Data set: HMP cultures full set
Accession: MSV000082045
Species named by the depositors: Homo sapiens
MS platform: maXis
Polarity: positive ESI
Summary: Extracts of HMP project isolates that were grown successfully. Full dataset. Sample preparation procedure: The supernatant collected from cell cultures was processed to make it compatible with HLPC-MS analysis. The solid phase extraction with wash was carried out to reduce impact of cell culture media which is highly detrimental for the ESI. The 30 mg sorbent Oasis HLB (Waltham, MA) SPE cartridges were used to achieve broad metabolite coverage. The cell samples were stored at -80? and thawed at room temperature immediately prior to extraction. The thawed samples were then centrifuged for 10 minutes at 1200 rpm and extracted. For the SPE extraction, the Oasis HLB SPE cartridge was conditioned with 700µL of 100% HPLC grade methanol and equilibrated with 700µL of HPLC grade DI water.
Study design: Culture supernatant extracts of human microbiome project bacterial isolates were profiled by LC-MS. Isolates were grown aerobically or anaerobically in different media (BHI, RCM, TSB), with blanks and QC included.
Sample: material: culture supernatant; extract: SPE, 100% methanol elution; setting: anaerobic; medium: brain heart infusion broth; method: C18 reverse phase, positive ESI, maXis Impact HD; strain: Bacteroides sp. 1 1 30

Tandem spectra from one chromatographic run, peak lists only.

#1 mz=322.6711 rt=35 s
m/z (Th): 86.0577 86.0953 102.0527 116.0682 141.0625 143.0815 143.1157 159.0767 171.0772 171.1103 175.1177 213.1241 227.1021 238.1205
Rel. Int.: 44.38 50.54 6.26 10.24 6.59 17.18 100.00 8.29 10.83 15.47 16.30 6.14 8.50 23.97

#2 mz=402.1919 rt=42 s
m/z (Th): 84.0430 84.0790 102.0542 129.1024 130.0488 136.0738 148.0596 187.1058 215.1385 217.0826 239.1010 244.1286 299.1351 355.1561
Rel. Int.: 37.65 55.57 27.78 30.25 42.60 71.29 100.00 31.79 31.18 26.54 48.75 71.92 27.15 30.25

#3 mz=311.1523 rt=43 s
m/z (Th): 84.0777 86.0595 103.0540 120.0791 121.0817 143.0820 159.0775 175.1148 213.1228 238.1204 304.1609
Rel. Int.: 4.37 32.28 4.63 100.00 9.45 4.32 4.37 8.39 5.85 20.59 7.01

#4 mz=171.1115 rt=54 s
m/z (Th): 84.0785 86.0938 88.0140 94.0126 97.0627 98.0926 108.0786 109.0628 122.0115 126.0897 143.1176 147.0320 154.0873 171.1104
Rel. Int.: 2.95 15.30 2.62 4.59 4.15 8.31 4.04 2.62 2.40 13.66 7.98 2.84 2.29 100.00

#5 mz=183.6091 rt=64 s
m/z (Th): 90.9474 96.0805 99.0411 110.0695 112.0731 117.9775 124.0998 125.9578 138.0591 141.9496 155.0806 159.9662 178.1326 179.1349
Rel. Int.: 16.32 11.11 13.20 100.00 13.89 11.46 11.80 11.11 17.02 11.11 12.50 19.45 28.47 21.53

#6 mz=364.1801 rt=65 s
m/z (Th): 110.0679 112.0823 139.1016 156.0935 169.1032 178.1306 203.1006 214.1291 219.0743 223.1520 231.0952 247.1108 251.1485 311.1885
Rel. Int.: 46.83 24.05 20.00 23.29 28.34 28.86 17.97 25.83 20.76 42.02 21.26 96.73 100.00 19.49

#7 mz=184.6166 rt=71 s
m/z (Th): 86.0946 90.9497 95.0434 110.0690 117.0693 120.0784 124.0285 125.0180 130.9497 132.1010 145.9560 157.1290 161.0513 170.0450
Rel. Int.: 32.15 11.07 11.43 100.00 11.79 10.36 13.93 12.14 10.00 20.36 10.00 10.36 10.71 10.36

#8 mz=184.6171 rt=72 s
m/z (Th): 81.0373 83.0623 86.0899 107.0851 110.0708 118.9453 121.0264 138.0483 141.9944 143.0042 151.9677 156.0578 166.0607 173.0487
Rel. Int.: 10.96 16.78 16.10 7.53 100.00 7.88 9.25 20.89 6.51 8.91 7.53 7.88 22.27 11.99

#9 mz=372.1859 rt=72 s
m/z (Th): 84.0428 86.0584 86.0947 102.0562 120.0767 129.0663 130.0484 143.0789 147.0764 147.1093 189.1235 197.1274 233.1283 329.1861
Rel. Int.: 23.07 21.15 79.64 25.78 31.54 20.39 46.14 17.69 100.00 23.84 19.62 38.09 46.14 40.77

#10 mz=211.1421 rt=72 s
m/z (Th): 84.9560 85.0358 86.0960 91.0523 98.0571 103.0504 110.0678 116.0577 142.1053 148.0756 169.0966 171.9565 204.0880 211.1420
Rel. Int.: 13.37 14.28 7.84 9.68 14.75 9.68 7.84 9.22 11.06 8.76 11.52 6.92 16.13 100.00

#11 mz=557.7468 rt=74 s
m/z (Th): 86.0576 91.0369 169.0603 187.1087 188.1153 195.1110 201.1206 224.1047 244.1297 357.1752 432.2070 476.7216 525.2336 555.7819
Rel. Int.: 19.63 19.15 21.96 100.00 25.71 16.82 21.96 19.15 36.45 54.20 25.24 20.09 19.63 18.23

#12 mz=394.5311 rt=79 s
m/z (Th): 84.0438 84.0779 102.0530 110.0691 129.1010 130.0488 138.0635 148.0579 223.1526 224.1580 251.1497 361.2008 376.1879 376.6913
Rel. Int.: 66.99 32.98 54.20 100.00 20.06 38.45 17.90 64.99 65.97 17.26 19.29 17.76 49.61 23.10

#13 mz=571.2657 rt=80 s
m/z (Th): 127.0860 155.0780 167.0799 187.1058 188.1067 215.0842 243.0786 255.1401 286.1012 312.1704 367.1599 399.1867 569.2952 571.2648
Rel. Int.: 8.74 6.23 13.85 12.07 4.64 6.37 4.68 6.04 4.59 6.47 4.44 4.35 7.05 100.00

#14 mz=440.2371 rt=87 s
m/z (Th): 86.0600 86.0938 127.0860 143.0798 155.0799 156.0809 171.0751 183.1488 240.1668 268.1633 278.1484 325.1866 411.7287 440.2355
Rel. Int.: 24.10 20.58 71.97 23.50 100.00 13.45 12.25 13.55 18.77 10.94 21.48 12.25 14.66 20.08

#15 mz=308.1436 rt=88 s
m/z (Th): 84.0430 84.0789 102.0529 104.0511 129.1006 146.0589 150.0569 177.1014 188.0684 205.0942 206.0987 222.1276 240.1308 284.1412
Rel. Int.: 28.78 30.05 27.32 21.13 100.00 17.85 21.86 19.68 32.25 22.58 12.76 15.66 38.06 46.80

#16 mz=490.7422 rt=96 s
m/z (Th): 110.0698 116.0689 120.0762 129.0989 148.0640 166.0623 229.1536 244.1258 245.1285 289.1718 303.1584 360.6862 361.1858 361.6956
Rel. Int.: 11.77 7.51 6.86 9.02 4.44 5.49 5.36 4.32 4.44 4.18 4.25 100.00 31.69 8.04

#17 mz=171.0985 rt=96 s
m/z (Th): 84.9576 88.9557 98.0913 124.0042 125.0179 126.0898 129.9745 130.0093 132.0014 148.0163 153.0668 153.9579 155.1046 171.0978
Rel. Int.: 8.67 5.96 2.98 8.13 6.23 5.15 4.06 6.23 14.09 10.84 6.23 5.42 5.96 100.00

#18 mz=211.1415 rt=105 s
m/z (Th): 84.9577 112.0847 114.0906 120.0823 130.0585 138.1313 143.9948 166.0833 166.9610 167.0170 183.1621 187.0745 197.1410 211.1435
Rel. Int.: 5.33 6.85 8.12 13.96 7.36 6.09 6.60 6.85 5.33 7.87 7.10 10.41 7.36 100.00

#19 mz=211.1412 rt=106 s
m/z (Th): 85.0637 86.0815 86.0938 112.0899 116.0705 120.0780 135.0636 154.0634 157.1064 170.0956 179.8854 183.1477 206.0060 211.1436
Rel. Int.: 8.81 12.34 10.57 11.01 9.69 10.13 8.81 10.57 10.13 10.57 10.13 12.78 12.78 100.00

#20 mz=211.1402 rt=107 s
m/z (Th): 84.9606 86.0963 92.0561 114.0505 114.0890 120.0783 120.9765 126.1022 162.0026 166.0903 177.0571 183.1492 192.9814 211.1418
Rel. Int.: 7.99 15.12 5.18 5.83 5.62 6.05 5.83 8.42 5.40 4.97 7.34 12.10 7.56 100.00

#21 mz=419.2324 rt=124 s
m/z (Th): 110.0714 127.0861 129.0999 155.0794 171.0749 187.1072 197.1042 214.1270 241.1273 244.1292 245.1285 326.1868 360.7163 384.2009
Rel. Int.: 12.72 21.02 11.78 35.08 19.01 100.00 35.47 25.56 13.12 73.24 13.12 12.85 10.85 18.07

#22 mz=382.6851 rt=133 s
m/z (Th): 84.0423 102.0531 110.0699 129.0994 147.1103 167.0807 185.0905 195.0748 196.0598 217.1311 244.1655 245.1667 259.0717 341.6823
Rel. Int.: 15.01 18.16 23.49 16.52 20.78 50.00 22.62 35.60 35.50 29.79 100.00 15.44 26.98 24.40

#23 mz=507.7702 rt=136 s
m/z (Th): 86.0955 110.0689 116.0684 120.0795 191.0800 217.1163 245.1850 261.1216 263.1365 314.1692 315.1716 351.1885 363.1738 474.2141
Rel. Int.: 17.07 23.66 17.88 23.88 10.49 42.48 37.40 15.54 43.41 100.00 13.83 11.94 11.44 11.63

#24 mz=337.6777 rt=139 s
m/z (Th): 84.0425 120.0800 130.0479 136.0746 143.1160 144.1183 147.0739 171.1114 227.1017 233.1268 244.1271 245.1297 261.1243 268.1641
Rel. Int.: 8.51 6.55 19.27 14.07 80.71 4.44 19.15 20.18 11.43 19.34 100.00 9.69 12.62 4.01

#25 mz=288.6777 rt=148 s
m/z (Th): 83.0584 86.0948 110.0695 111.0719 116.0694 138.0639 178.1327 223.1543 224.1569 251.1485 252.1505
Rel. Int.: 5.12 20.74 100.00 4.86 68.12 4.15 24.57 40.45 6.31 37.70 8.31

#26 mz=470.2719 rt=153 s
m/z (Th): 86.0948 116.0691 120.0788 127.0856 155.0802 171.1128 213.1213 229.1526 313.6906 342.2008 385.2188 385.7222 398.7454 413.7295
Rel. Int.: 86.38 100.00 15.80 17.75 18.81 15.28 15.80 19.49 18.58 16.55 59.57 29.66 24.66 17.66

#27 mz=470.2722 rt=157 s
m/z (Th): 86.0945 116.0692 120.0790 127.0846 155.0790 183.1466 229.1531 230.1565 342.2016 342.7056 356.2004 390.7280 404.7252 405.2255
Rel. Int.: 8.18 5.69 7.14 14.65 15.66 5.33 100.00 12.72 16.15 5.54 7.96 7.58 16.24 6.81

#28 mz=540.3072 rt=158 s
m/z (Th): 86.0952 116.0680 141.0995 155.1169 183.1116 183.1468 200.1382 211.1445 215.1376 216.1411 228.1332 308.1962 316.1851 417.7387
Rel. Int.: 26.93 6.40 7.50 12.65 6.76 13.64 56.10 5.56 100.00 8.98 19.96 8.48 9.16 10.42

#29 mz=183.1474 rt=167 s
m/z (Th): 81.0630 83.0589 85.0625 141.9595 156.1365 157.1392 159.9692 161.1003 162.0898 165.1124 166.0539 171.1063 183.1487
Rel. Int.: 7.05 4.70 17.09 7.05 100.00 12.18 5.34 12.18 5.77 4.70 5.55 4.27 37.60

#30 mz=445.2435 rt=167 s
m/z (Th): 120.0786 127.0857 136.0744 155.0793 217.1335 229.1541 230.1545 235.1422 245.1284 263.1395 286.1746 383.2268 384.2318 399.2006
Rel. Int.: 11.53 17.27 100.00 21.19 26.51 61.18 11.09 47.49 21.17 13.79 13.27 56.64 11.77 32.98
